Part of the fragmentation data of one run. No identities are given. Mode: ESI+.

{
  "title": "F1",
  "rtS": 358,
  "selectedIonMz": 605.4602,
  "mz": [121.0634,125.0811,147.0817,147.1203,166.1303,183.1037,195.1084,227.1963,239.1641,261.1088,261.1762,262.1131,267.1546,285.0158,289.2035,291.1205,291.2155,292.2003,295.2252,317.1842,337.1040,338.1042,365.1378,366.1354,380.2323,451.2233,463.2809,502.6877,578.8250,587.8291,589.4162,596.8931,597.4011,603.0051,603.4087,603.4996],
  "h": [197,182,160,160,182,182,175,160,160,795,160,212,248,190,160,160,182,182,255,226,999,394,919,452,182,190,160,160,175,175,175,503,168,168,824,197]
}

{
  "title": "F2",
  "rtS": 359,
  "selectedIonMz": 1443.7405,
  "mz": [125.0633,125.1034,168.0941,171.1185,181.1009,209.1213,223.1120,235.1366,245.1338,316.1794,335.1880,349.2046,365.2351,493.3210,581.3216,641.3361,643.3688,674.1705,701.3521,762.4111,878.3129,903.4103,972.9789,1083.4905,1263.4871,1263.5546,1264.5416,1276.2266,1323.5649,1324.5608,1325.5731,1383.5884,1384.6077,1385.6254,1439.6447,1440.6221],
  "h": [238,209,219,257,228,209,219,219,228,333,219,228,228,228,304,552,343,228,304,285,228,238,219,295,266,419,343,228,571,485,409,999,618,352,285,343]
}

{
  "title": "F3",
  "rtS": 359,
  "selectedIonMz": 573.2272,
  "mz": [109.8637,133.0865,135.0800,145.0822,147.1010,149.0619,193.0475,218.0945,221.1431,223.1237,223.1653,227.1033,233.0779,261.1113,263.1139,302.2091,304.1895,326.2065,337.1067,338.1065,342.1080,365.1318,366.1363,387.1374,393.3591,396.7618,402.2780,507.2539,522.3530,539.3578,541.3016,541.8126,542.3154,552.3066,557.3481,557.9774],
  "h": [102,168,119,110,115,110,106,128,106,124,106,115,164,681,124,115,110,110,999,164,102,261,115,102,102,133,102,106,106,190,318,106,106,155,106,106]
}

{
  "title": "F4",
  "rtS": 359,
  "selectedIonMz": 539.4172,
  "mz": [94.0799,105.0370,121.0640,133.0836,191.1515,231.1846,233.1891,254.1483,259.2035,262.1174,290.0324,299.0031,300.7108,345.7390,359.1503,363.1734,372.1989,393.6668,397.2650,407.2169,466.2943,475.2835,477.2637,486.3239,489.4773,498.9986,510.0068,520.3264,521.7988,529.3000,530.8517,531.3527,533.3294,533.8341,536.2223,537.8950],
  "h": [219,202,526,403,228,245,289,193,228,272,228,202,228,210,219,333,245,237,202,263,202,228,429,202,210,202,237,237,202,210,473,999,193,289,219,202]
}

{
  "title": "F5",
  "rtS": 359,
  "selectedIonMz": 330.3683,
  "mz": [93.9893,105.0337,119.0851,120.0689,123.1222,134.9875,135.0730,149.0592,150.0626,156.1118,177.7834,187.0339,194.1624,197.1466,202.1077,218.9939,233.1964,235.2352,249.2588,267.1545,268.2942,269.3038,282.3120,283.1624,288.2473,288.6897,290.7847,291.1864,293.2038,294.3160,306.0197,312.2424,312.3256,313.3269,313.3811,328.2602],
  "h": [50,264,45,102,41,54,45,999,43,43,41,41,41,45,52,41,41,45,52,54,58,41,52,41,41,69,54,37,48,138,48,43,500,242,54,43]
}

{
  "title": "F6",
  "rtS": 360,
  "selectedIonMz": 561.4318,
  "mz": [118.0771,121.0666,146.0706,155.1048,190.1220,221.1383,227.0045,233.0901,233.1900,277.2156,295.0709,303.1707,338.7063,345.2042,355.1522,395.2503,443.2465,444.3188,451.2384,495.2747,496.8291,497.3344,498.4924,509.9986,529.3931,530.5099,541.2388,545.3564,546.8365,552.7715,552.8646,553.3705,555.3333,555.8452,558.4115,559.3262],
  "h": [367,338,308,323,367,338,367,323,411,514,367,382,338,485,338,338,338,323,543,338,338,382,353,338,353,338,353,367,323,323,808,999,705,338,382,353]
}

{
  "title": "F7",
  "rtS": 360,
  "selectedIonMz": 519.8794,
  "mz": [111.0737,118.0771,133.0856,147.0786,149.0584,165.0873,166.0944,173.0904,177.1142,199.1253,210.1172,233.1910,243.1501,277.2108,324.2379,339.2554,348.2168,408.2079,424.2487,452.2192,452.7753,452.9395,453.2749,455.2492,455.7537,464.3770,504.2579,508.8397,509.3443,509.8522,511.3169,511.8165,512.8285,517.3535,517.8547,518.3549],
  "h": [107,103,300,138,95,118,111,99,138,99,107,272,178,166,114,99,107,103,103,99,178,95,276,166,107,111,122,541,268,162,186,328,162,999,533,300]
}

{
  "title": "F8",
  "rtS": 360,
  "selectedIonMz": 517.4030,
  "mz": [91.0556,103.0535,121.0637,133.0863,165.0941,166.0841,167.1004,205.1190,221.1294,233.1881,236.0858,259.1108,277.2184,304.6751,320.1763,359.2031,367.7663,370.2413,441.0223,452.7737,455.2539,483.2683,495.7527,500.3943,508.5354,508.8410,509.3394,509.8433,510.3562,511.3098,511.8162,512.8185,515.2851,515.3765],
  "h": [219,242,367,312,180,203,250,203,187,289,187,187,390,211,187,195,187,203,219,336,312,187,211,195,250,999,570,367,453,468,429,180,297,203]
}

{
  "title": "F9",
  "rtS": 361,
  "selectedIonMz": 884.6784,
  "mz": [117.0660,118.0793,135.0869,159.0796,161.0947,167.1106,189.8725,192.1065,193.1137,213.1137,233.1851,277.2178,278.2255,279.1549,283.1590,306.1971,309.0637,326.8100,361.0141,369.3633,377.0247,399.2846,407.3104,434.0268,462.3011,523.1257,604.2797,628.7710,699.3310,753.6863,791.8158,851.2701,865.4313,867.5550,868.5599,882.9855],
  "h": [238,452,250,250,274,297,238,238,250,297,999,309,262,262,250,250,309,262,262,309,285,262,274,250,250,297,274,262,250,262,321,262,262,940,452,285]
}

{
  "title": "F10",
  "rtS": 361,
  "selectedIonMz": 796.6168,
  "mz": [121.0622,121.1082,123.0811,130.0710,131.0892,133.0855,147.0807,154.0073,161.1174,163.1098,191.1009,193.1303,203.1068,221.1560,233.1901,265.1704,275.2025,277.2148,296.7792,321.2391,329.8653,345.7464,407.2022,451.1766,491.2870,506.1304,546.3159,608.2111,619.3041,659.3755,672.8235,713.2072,729.4194,779.5134,780.5230,793.4897],
  "h": [385,266,211,220,229,403,220,220,211,211,238,229,229,238,999,229,238,495,220,440,229,229,229,220,229,211,275,238,229,238,211,238,211,898,724,211]
}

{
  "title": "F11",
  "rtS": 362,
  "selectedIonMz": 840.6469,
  "mz": [95.0448,105.0309,121.0644,131.0957,135.0846,149.1021,163.1113,165.0991,179.0023,191.1817,231.1151,241.1793,250.1511,251.1238,280.1625,323.1468,351.2025,365.1459,369.1899,393.1698,417.2663,435.1543,444.3523,456.2165,495.7925,567.2588,605.3263,615.3470,641.2420,645.7916,665.7968,667.8762,673.3290,685.3000,689.7681,836.9612],
  "h": [476,547,547,500,500,523,500,999,500,618,500,571,500,595,500,595,523,547,523,523,476,500,547,618,523,666,500,547,547,523,547,476,547,595,476,500]
}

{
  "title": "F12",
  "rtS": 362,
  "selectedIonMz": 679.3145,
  "mz": [105.0345,107.0888,180.0333,197.0188,210.1259,226.0439,233.1144,255.0175,293.9260,295.0315,295.2194,312.2564,335.1745,337.1051,337.2021,338.1067,339.1022,353.2288,361.1350,365.1356,366.1389,367.1435,378.1839,381.2292,381.7108,411.2124,416.0933,444.0915,450.1383,573.2747,642.4686,658.4671,659.5778,668.9197,676.3123,677.4077],
  "h": [27,30,24,26,26,26,27,31,33,29,24,32,39,608,29,111,39,26,26,999,265,56,24,30,34,25,29,24,31,29,25,29,25,27,25,39]
}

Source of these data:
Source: Homo sapiens
MS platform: maXis
Study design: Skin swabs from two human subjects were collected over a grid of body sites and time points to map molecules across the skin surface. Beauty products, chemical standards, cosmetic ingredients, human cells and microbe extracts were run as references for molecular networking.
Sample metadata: material: skin swab
Data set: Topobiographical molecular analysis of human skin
